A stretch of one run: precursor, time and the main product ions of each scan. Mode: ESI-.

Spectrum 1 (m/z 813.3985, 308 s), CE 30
- high [>50%]: 813.4105
- mid [10-50%]: 769.4015

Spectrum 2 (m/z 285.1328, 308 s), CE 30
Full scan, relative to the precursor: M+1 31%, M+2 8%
- high [>50%]: 115.0332

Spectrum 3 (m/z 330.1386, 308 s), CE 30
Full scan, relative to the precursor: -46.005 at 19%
- high [>50%]: 173.1050, 170.0903, 169.1065
- mid [10-50%]: 131.0803, 99.0193

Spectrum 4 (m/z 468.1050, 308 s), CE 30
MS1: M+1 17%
- high [>50%]: 61.9885
- mid [10-50%]: 242.1606
- low [<10%]: 424.3363, 242.1420, 205.9924

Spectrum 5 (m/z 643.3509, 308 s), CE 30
- high [>50%]: 428.2462

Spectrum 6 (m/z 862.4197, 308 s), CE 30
- high [>50%]: 862.4374
- mid [10-50%]: 862.4981

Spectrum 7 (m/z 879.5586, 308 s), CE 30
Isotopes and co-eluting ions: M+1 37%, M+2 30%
- high [>50%]: 879.5673
- low [<10%]: 265.1467

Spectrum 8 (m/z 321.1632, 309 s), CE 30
- high [>50%]: 156.0609, 74.0244, 60.9938
- mid [10-50%]: 245.1466, 239.0718, 229.1252, 215.1276, 200.0962, 101.0246, 100.0158

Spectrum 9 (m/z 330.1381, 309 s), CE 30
- high [>50%]: 170.0912, 156.0256, 99.0206
- mid [10-50%]: 214.0761, 198.0771, 173.1013, 169.0999, 131.0803, 42.0001
- low [<10%]: 112.0903

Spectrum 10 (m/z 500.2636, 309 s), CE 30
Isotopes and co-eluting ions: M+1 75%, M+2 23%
- high [>50%]: 482.2703, 295.1306, 285.1905
- mid [10-50%]: 186.1210

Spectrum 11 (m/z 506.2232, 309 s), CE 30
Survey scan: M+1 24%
- high [>50%]: 506.2233
- mid [10-50%]: 462.2222, 443.2268

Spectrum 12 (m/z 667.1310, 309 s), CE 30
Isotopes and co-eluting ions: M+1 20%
- high [>50%]: 667.1250
- low [<10%]: 343.0383

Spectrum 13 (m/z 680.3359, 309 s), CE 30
- high [>50%]: 680.3437, 650.2830
- mid [10-50%]: 662.3014

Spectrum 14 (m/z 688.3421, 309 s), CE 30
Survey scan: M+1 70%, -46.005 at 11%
- high [>50%]: 688.3497
- mid [10-50%]: 644.3123, 644.2998, 644.2731, 405.1063
- low [<10%]: 628.3618

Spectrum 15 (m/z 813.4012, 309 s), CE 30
- high [>50%]: 813.4094
- mid [10-50%]: 813.4990, 813.3668

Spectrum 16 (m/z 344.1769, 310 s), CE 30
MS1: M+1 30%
- high [>50%]: 309.1492
- mid [10-50%]: 150.0434, 116.0680
- low [<10%]: 229.1547, 71.0151

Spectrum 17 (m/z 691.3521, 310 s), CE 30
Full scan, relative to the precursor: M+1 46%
- high [>50%]: 691.3532, 628.3630
- mid [10-50%]: 647.2900, 61.9898
- low [<10%]: 628.3364, 426.2347, 141.0189

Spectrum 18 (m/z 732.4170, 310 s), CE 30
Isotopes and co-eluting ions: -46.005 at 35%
- high [>50%]: 732.4241
- low [<10%]: 730.0936, 688.4030

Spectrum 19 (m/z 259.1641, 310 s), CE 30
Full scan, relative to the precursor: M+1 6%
- high [>50%]: 199.1679

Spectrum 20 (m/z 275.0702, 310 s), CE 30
- high [>50%]: 59.0118

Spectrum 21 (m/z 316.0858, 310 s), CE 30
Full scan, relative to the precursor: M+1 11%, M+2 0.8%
- high [>50%]: 61.9885
- low [<10%]: 61.7978

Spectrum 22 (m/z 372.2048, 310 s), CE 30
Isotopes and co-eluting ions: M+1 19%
- high [>50%]: 197.1224, 130.0880
- mid [10-50%]: 179.1134

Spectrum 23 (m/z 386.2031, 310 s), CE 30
- high [>50%]: 88.0421, 61.9877
- mid [10-50%]: 59.0148

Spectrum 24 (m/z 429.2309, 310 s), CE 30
- high [>50%]: 61.9883
- low [<10%]: 394.1938, 59.0128

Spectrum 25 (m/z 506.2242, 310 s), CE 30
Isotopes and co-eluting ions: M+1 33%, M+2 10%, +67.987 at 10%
- high [>50%]: 491.1859, 476.2244
- mid [10-50%]: 354.2208

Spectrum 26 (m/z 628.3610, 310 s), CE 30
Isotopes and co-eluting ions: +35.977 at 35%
- high [>50%]: 584.3893, 584.3665, 443.2529
- mid [10-50%]: 584.3003, 444.2834
- low [<10%]: 515.3174, 59.0121

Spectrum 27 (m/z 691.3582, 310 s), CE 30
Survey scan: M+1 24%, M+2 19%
- high [>50%]: 628.3579
- mid [10-50%]: 61.9879
- low [<10%]: 628.3900

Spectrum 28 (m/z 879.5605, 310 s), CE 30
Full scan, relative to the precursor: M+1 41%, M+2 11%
- high [>50%]: 879.5647

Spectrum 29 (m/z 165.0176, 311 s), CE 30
- high [>50%]: 77.0410

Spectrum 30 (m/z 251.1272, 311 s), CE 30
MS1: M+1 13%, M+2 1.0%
- high [>50%]: 61.9872

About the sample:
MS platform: ABI Sciex 6600 TripleTOF
Method: HILIC, negative mode
Run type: pooled QC
This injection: sample source: holobiont; chromatography: HILIC; ACQUITY UPLC BEH Amide (100 x 2.1mm,1.7um); material: Holobiont
Project: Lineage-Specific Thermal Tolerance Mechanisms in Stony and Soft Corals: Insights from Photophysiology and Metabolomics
